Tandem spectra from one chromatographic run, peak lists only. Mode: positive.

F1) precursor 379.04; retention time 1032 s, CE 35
309.98 28
310.97 100

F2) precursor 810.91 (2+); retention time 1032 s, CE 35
308.27 5
666.12 23
667.05 4
680.07 78
680.97 4
722.60 22
727.78 8
736.34 98
736.96 100
788.11 30
789.00 4
792.95 8
793.66 8
801.78 7
994.51 7
995.53 4
1065.52 12
1066.58 6
1164.53 29
1165.53 16
1221.58 13
1222.58 7

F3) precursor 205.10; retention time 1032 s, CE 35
188.04 100

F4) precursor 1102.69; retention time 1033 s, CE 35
339.44 7
391.34 4
485.36 23
486.31 18
514.31 4
607.30 13
608.35 7
632.41 4
633.35 4
647.35 27
648.29 24
665.32 100
666.31 72
746.32 4
891.55 7
892.49 9
893.40 4
971.53 6
1043.40 11
1044.52 21
1083.54 16
1084.67 32

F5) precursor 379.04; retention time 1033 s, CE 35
310.14 39
311.02 100

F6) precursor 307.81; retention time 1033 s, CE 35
174.97 13
179.12 4
181.21 2
202.06 33
208.11 11
209.15 5
223.11 2
244.09 86
245.11 9
263.38 2
266.02 35
278.04 2
280.14 100
282.77 18
286.30 3
289.08 3
290.01 2
292.04 26
292.92 14
298.62 49
299.35 8

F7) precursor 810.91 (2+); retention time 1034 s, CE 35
439.25 4
538.24 4
666.08 23
671.42 4
679.82 45
680.51 48
722.76 23
728.07 6
736.34 100
737.05 81
788.14 31
789.04 4
793.18 15
793.96 6
994.48 6
1065.50 13
1066.47 8
1164.58 29
1165.58 13
1166.71 4
1221.56 11
1222.63 10

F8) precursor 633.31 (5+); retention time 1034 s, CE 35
594.15 10
597.25 34
597.85 23
599.54 6
607.03 13
610.87 19
621.13 20
622.70 8
623.41 11
713.79 9
717.99 74
720.64 8
730.99 5
739.19 6
742.12 13
745.35 9
746.63 100
749.26 7
758.75 5
763.44 13
767.26 6
769.79 11

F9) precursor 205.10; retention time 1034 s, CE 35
188.07 100

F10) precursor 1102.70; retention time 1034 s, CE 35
339.27 8
340.21 5
485.35 15
486.35 15
487.34 5
599.38 5
607.55 8
608.45 6
647.34 25
648.39 36
665.37 71
666.34 100
746.27 7
835.25 7
891.58 6
892.53 11
893.49 7
971.09 8
1043.73 8
1044.57 24
1053.67 5
1084.62 51

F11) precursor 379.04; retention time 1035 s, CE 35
309.98 28
311.03 100

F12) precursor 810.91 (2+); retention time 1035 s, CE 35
308.22 4
555.42 3
666.10 19
680.12 80
680.91 9
722.71 28
727.78 10
736.31 100
736.99 97
787.89 14
788.50 17
793.23 17
794.04 5
801.66 8
994.53 6
1065.57 12
1066.60 5
1164.58 25
1165.61 16
1166.81 3
1221.51 15
1222.54 5

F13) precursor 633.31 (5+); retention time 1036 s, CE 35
593.96 10
596.95 26
597.56 35
603.53 14
607.14 19
610.83 20
614.54 8
617.94 12
619.47 12
620.84 24
621.55 11
623.07 8
713.51 14
717.90 77
720.83 10
734.40 12
742.36 20
745.19 16
746.52 100
749.15 9
762.94 7
769.79 9

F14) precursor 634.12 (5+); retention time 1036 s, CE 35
596.45 10
597.38 53
598.01 18
603.56 6
607.24 15
617.96 7
619.59 6
621.17 23
622.95 12
624.20 7
713.65 19
717.61 22
718.22 77
721.23 14
724.82 6
741.08 8
742.02 11
742.78 7
745.08 11
746.50 100
747.19 35
763.22 6

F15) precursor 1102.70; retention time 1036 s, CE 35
391.44 3
485.32 18
486.26 14
487.12 3
536.27 4
607.43 9
608.37 7
632.30 5
647.31 23
648.41 18
665.28 100
666.31 61
891.31 5
892.42 11
893.44 6
970.16 4
971.42 6
989.56 6
1043.61 12
1044.62 15
1083.55 13
1084.54 34

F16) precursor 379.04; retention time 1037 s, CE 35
310.01 31
310.98 100

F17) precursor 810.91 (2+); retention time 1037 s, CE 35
308.30 4
456.25 4
555.71 3
665.96 7
666.76 10
679.78 29
680.45 27
722.70 17
728.05 4
736.59 100
737.57 8
788.02 21
788.95 3
793.25 13
794.39 3
994.47 7
995.54 5
1065.62 8
1164.47 15
1165.56 9
1221.59 6
1222.61 7

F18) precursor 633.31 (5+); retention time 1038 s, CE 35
593.99 6
596.41 10
597.58 46
606.99 7
610.81 20
614.46 10
619.47 9
621.06 30
622.84 11
702.00 6
713.55 20
717.99 86
720.57 9
730.51 7
734.42 10
739.20 7
742.25 16
745.26 12
746.57 100
749.24 6
763.30 10
767.24 7

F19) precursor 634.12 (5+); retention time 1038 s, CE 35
591.89 10
594.19 15
596.58 13
597.44 37
598.07 15
603.43 8
607.08 15
610.84 19
614.73 10
619.38 9
621.12 18
623.35 13
713.66 19
717.92 70
718.60 21
734.64 7
740.88 7
742.19 14
745.41 20
746.03 8
746.73 100
749.18 10

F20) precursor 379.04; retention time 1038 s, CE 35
310.01 31
310.98 100

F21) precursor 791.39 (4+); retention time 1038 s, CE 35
726.56 25
730.73 36
737.49 18
742.17 36
745.84 36
746.70 100
749.32 26
754.21 51
758.64 98
762.91 40
763.54 40
774.33 19
776.15 25
778.46 17
779.27 30
780.56 50
951.07 33
955.62 19
956.87 44
961.00 21
974.04 70
995.18 21

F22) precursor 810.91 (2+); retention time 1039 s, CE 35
308.15 2
666.08 12
680.02 41
680.96 5
722.61 12
727.60 3
736.68 100
787.86 10
788.50 8
793.20 6
794.03 3
801.99 4
994.47 3
1065.51 7
1066.53 4
1164.60 16
1165.59 8
1221.61 7
1222.58 4

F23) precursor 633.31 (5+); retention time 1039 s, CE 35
574.79 8
593.99 13
597.35 65
606.98 9
610.89 17
619.44 13
621.13 28
622.96 10
713.42 15
714.10 8
717.95 95
720.56 13
726.33 9
730.74 10
734.44 10
738.80 9
742.30 14
745.73 15
746.59 100
749.33 9
763.18 10
769.61 10

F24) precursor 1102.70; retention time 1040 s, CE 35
339.17 10
485.29 25
486.34 15
487.28 4
504.37 6
607.35 12
608.41 4
632.29 3
647.32 31
648.32 24
665.31 100
666.40 66
746.42 5
891.37 7
892.33 12
893.39 5
971.50 7
1043.42 13
1044.42 23
1074.54 4
1083.61 19
1084.61 37

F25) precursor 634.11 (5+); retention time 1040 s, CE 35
593.80 9
596.40 12
597.57 68
598.44 10
603.78 14
606.99 15
607.72 9
610.94 21
617.79 17
621.13 21
623.15 10
713.91 21
717.75 66
718.45 37
719.64 11
730.19 9
742.31 18
745.73 27
746.68 100
747.59 9
759.42 9
769.90 11

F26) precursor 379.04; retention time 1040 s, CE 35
309.96 32
310.96 100

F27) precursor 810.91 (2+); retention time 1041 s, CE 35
439.08 2
665.90 9
666.59 8
680.10 53
680.98 6
722.38 8
723.08 8
727.67 4
736.60 100
737.53 9
787.90 11
788.60 10
793.25 8
801.77 3
994.54 4
1065.47 8
1066.59 3
1164.56 19
1165.57 8
1166.54 2
1221.64 8
1222.63 3

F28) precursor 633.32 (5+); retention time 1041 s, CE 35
593.90 17
596.56 17
597.52 79
603.68 25
610.88 22
614.25 11
621.13 42
622.95 16
713.52 30
717.97 100
720.68 14
730.25 16
731.07 11
734.54 13
737.82 11
740.71 10
741.97 14
744.76 11
746.14 82
746.75 99
749.13 13
769.70 16

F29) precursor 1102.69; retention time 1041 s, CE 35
339.09 5
485.33 22
486.33 16
504.21 7
514.38 5
598.34 4
607.29 9
632.41 4
647.29 38
648.31 21
665.31 100
666.29 66
834.35 4
891.46 9
892.47 14
893.29 4
970.51 7
971.60 5
1043.33 10
1044.45 16
1083.65 19
1084.62 31

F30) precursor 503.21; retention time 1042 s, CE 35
283.14 9
322.28 10
485.22 100

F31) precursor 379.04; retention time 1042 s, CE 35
310.14 38
311.02 100

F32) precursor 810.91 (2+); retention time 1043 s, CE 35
308.24 3
666.16 16
671.15 2
679.87 27
680.50 21
722.67 13
727.34 2
728.22 4
736.59 100
737.47 10
788.09 21
788.88 3
793.22 6
794.13 4
801.68 5
994.57 3
1065.45 7
1066.58 5
1164.54 18
1165.64 12
1221.63 7
1222.71 4

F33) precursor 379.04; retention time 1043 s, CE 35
309.98 30
310.99 100

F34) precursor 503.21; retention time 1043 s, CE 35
283.24 8
322.12 13
485.18 100

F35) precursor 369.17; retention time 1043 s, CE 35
182.04 24
333.24 4
336.20 3
336.87 19
351.11 100

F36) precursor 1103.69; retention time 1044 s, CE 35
485.24 9
486.33 12
487.39 16
505.38 6
537.24 5
608.50 7
632.35 6
634.26 6
647.17 11
648.23 23
649.39 16
665.31 32
666.31 100
667.27 51
747.29 5
892.49 7
893.49 10
894.43 6
1044.42 9
1045.48 16
1085.12 11
1085.74 45

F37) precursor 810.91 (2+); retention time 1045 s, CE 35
666.14 15
671.53 3
679.82 26
680.49 27
722.45 9
723.14 7
727.78 7
728.77 3
736.62 100
737.47 10
787.82 10
788.54 14
793.21 6
793.98 4
801.45 3
994.42 5
1065.48 5
1066.55 3
1164.62 19
1165.66 11
1221.55 6
1222.73 6

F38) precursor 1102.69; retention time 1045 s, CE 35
339.28 9
391.28 4
485.27 18
486.22 18
487.19 5
504.34 6
607.35 9
608.43 8
647.41 27
648.34 22
665.35 92
666.40 100
835.44 4
892.49 10
893.46 8
970.71 7
971.60 7
989.43 8
1044.43 30
1074.59 4
1083.88 14
1084.73 47

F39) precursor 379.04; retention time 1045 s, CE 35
310.13 37
311.04 100

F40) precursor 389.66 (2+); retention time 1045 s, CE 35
156.01 7
190.21 2
191.08 3
200.10 22
217.07 57
272.94 3
281.70 4
323.16 3
354.24 10
368.25 4
372.31 7
375.77 13
381.16 31
434.28 7
544.26 15
545.32 14
562.21 100
563.20 5
588.28 11
680.31 2
707.23 2
735.26 9

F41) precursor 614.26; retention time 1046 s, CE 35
213.07 21
239.30 23
369.16 35
399.16 61
401.35 38
417.38 20
432.33 30
448.50 35
451.37 43
452.30 20
456.78 43
485.22 27
534.76 42
539.16 43
556.52 30
567.28 68
568.01 45
571.65 61
578.10 30
592.00 21
595.90 97
596.83 100

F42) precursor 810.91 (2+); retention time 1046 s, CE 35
308.21 3
456.27 3
666.05 12
680.06 42
680.97 4
722.61 15
727.74 4
736.58 100
737.48 12
787.96 12
788.73 9
793.05 8
794.10 3
801.68 4
994.56 5
995.56 3
1065.48 8
1066.47 4
1164.55 14
1165.55 9
1221.56 6
1222.59 4

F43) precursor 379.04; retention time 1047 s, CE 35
310.15 37
311.04 100

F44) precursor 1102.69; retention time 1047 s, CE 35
339.19 6
357.28 4
391.37 4
485.31 22
486.36 15
504.36 6
598.33 4
607.34 9
608.39 4
647.35 31
648.30 16
665.32 100
666.36 60
891.48 7
892.49 7
893.36 5
970.46 5
971.54 6
1043.36 18
1044.39 15
1083.56 17
1084.63 28

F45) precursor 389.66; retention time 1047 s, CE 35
129.16 3
156.16 11
172.02 5
191.13 5
200.05 34
201.18 4
217.11 100
218.18 9
271.23 3
272.70 8
281.79 6
295.25 3
301.28 3
307.96 8
323.25 5
354.27 11
367.32 5
368.24 8
372.32 8
375.73 9
381.03 52
381.86 3

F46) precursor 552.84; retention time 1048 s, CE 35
324.07 27
325.28 48
379.29 50
391.06 32
396.49 33
401.75 26
426.06 53
438.93 54
457.03 54
460.65 67
466.53 35
468.00 55
473.77 35
481.27 34
489.96 29
512.51 47
527.46 41
529.59 44
533.89 100
535.80 51
538.22 69
541.87 88

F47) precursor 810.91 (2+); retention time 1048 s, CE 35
308.35 3
665.87 8
666.54 5
680.13 46
681.06 5
722.60 12
727.72 6
728.52 3
736.59 100
737.40 14
788.15 17
788.99 3
793.09 6
793.90 6
801.77 4
994.59 4
1065.54 6
1066.52 3
1164.47 15
1165.61 10
1221.62 6
1222.63 4

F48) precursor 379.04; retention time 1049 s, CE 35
310.12 44
311.03 100

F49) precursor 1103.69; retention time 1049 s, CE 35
485.30 8
486.19 15
487.09 7
600.19 7
608.48 5
647.49 9
648.30 27
649.27 22
665.24 23
666.34 100
667.25 74
748.37 5
835.61 5
836.24 5
893.55 16
971.99 4
972.66 5
1044.74 7
1045.59 10
1075.53 4
1085.05 5
1085.72 43

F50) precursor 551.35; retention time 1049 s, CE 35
185.08 12
210.10 55
211.20 12
243.19 25
256.22 17
299.14 32
300.15 9
324.19 78
349.07 13
377.41 20
389.68 55
412.65 12
413.40 32
422.28 23
428.91 10
438.65 30
470.63 17
471.31 12
485.83 56
494.92 100
500.13 40
533.10 22

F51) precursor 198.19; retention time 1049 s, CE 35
67.11 29
69.05 59
71.13 12
72.09 21
79.07 21
81.09 58
83.06 100
86.16 24
93.04 55
95.10 54
97.14 81
100.18 41
107.12 64
109.05 14
111.13 38
114.07 53
121.18 67
125.10 22
128.27 24
135.08 12
156.17 17
180.25 33

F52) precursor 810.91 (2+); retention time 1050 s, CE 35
308.27 4
665.89 19
666.59 11
680.06 91
680.98 8
722.43 21
723.20 11
727.66 11
736.40 100
737.03 100
788.18 29
793.13 10
794.01 6
801.70 7
994.45 8
1065.48 13
1066.49 8
1164.56 39
1165.59 14
1166.70 5
1221.62 13
1222.54 7

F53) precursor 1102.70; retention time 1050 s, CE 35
339.22 9
485.37 23
486.35 19
504.36 5
607.36 12
608.33 5
632.33 5
647.36 35
648.38 19
665.30 100
666.42 57
891.28 7
892.38 15
893.44 4
970.41 6
971.53 4
988.49 4
1043.45 15
1044.50 16
1074.45 4
1083.61 22
1084.70 31

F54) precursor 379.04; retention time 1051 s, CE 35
310.01 31
310.98 100

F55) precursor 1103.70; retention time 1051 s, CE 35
485.25 14
486.43 25
487.35 6
504.66 8
505.56 6
506.35 7
607.16 11
608.45 15
609.20 10
647.67 18
648.44 28
649.39 18
665.46 57
666.32 99
667.29 100
892.67 10
893.56 8
894.42 6
972.55 7
1044.59 13
1045.52 37
1085.56 71

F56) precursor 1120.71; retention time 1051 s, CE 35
552.90 27
604.36 6
765.86 37
768.70 7
784.51 17
936.53 35
948.67 43
990.38 36
1007.87 64
1010.63 10
1085.88 100
1087.02 8
1093.83 31
1098.82 22

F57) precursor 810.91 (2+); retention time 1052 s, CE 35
538.20 2
666.06 15
667.05 3
679.85 28
680.48 33
722.58 14
727.61 6
736.58 100
737.41 13
780.44 3
787.84 13
788.55 12
793.34 11
801.71 5
994.54 4
1065.47 8
1066.53 5
1164.57 19
1165.70 9
1166.68 2
1221.58 8
1222.60 4

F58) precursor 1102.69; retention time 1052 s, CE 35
339.18 8
357.25 3
456.06 3
485.32 21
486.29 17
607.25 8
608.35 4
647.25 29
648.30 14
665.26 100
666.28 57
859.20 4
891.39 4
892.42 9
893.33 5
971.49 7
988.40 3
989.42 5
1043.39 9
1044.46 16
1083.57 14
1084.63 33

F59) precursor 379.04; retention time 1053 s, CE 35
310.02 29
310.98 100

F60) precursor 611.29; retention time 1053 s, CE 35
174.11 3
195.08 15
196.11 7
236.28 7
237.30 5
365.34 7
366.32 13
367.25 5
368.24 6
369.24 11
397.30 45
398.28 100
399.31 22
435.31 3
436.27 7
437.24 14
448.40 55
449.25 99
450.31 28
578.33 27
579.28 10
593.33 4

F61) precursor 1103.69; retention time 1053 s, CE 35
373.26 4
485.54 21
486.31 26
487.42 14
504.04 6
607.36 8
608.36 15
609.39 5
647.51 11
648.30 16
649.39 26
665.31 40
666.31 100
667.31 69
875.99 6
893.23 9
894.44 11
990.10 9
1044.80 5
1045.54 25
1075.57 6
1085.70 56

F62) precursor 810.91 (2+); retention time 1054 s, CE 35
308.16 2
538.32 3
666.10 17
680.07 59
680.97 4
722.61 12
727.92 5
736.59 100
737.42 9
787.83 11
788.50 10
793.13 6
793.99 4
801.99 3
994.39 4
995.48 3
1065.46 11
1066.48 4
1164.58 20
1165.53 9
1221.60 6
1222.61 4

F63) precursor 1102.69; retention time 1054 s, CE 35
339.30 7
340.42 4
485.29 20
486.30 22
487.27 8
504.33 5
537.36 4
607.32 7
608.35 11
647.28 25
648.32 29
665.33 93
666.44 100
891.89 9
892.67 8
893.47 4
971.57 10
989.61 6
1043.59 6
1044.48 26
1083.93 10
1084.61 48

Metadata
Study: Comparison of leaf metabolites among spinach varieties 2
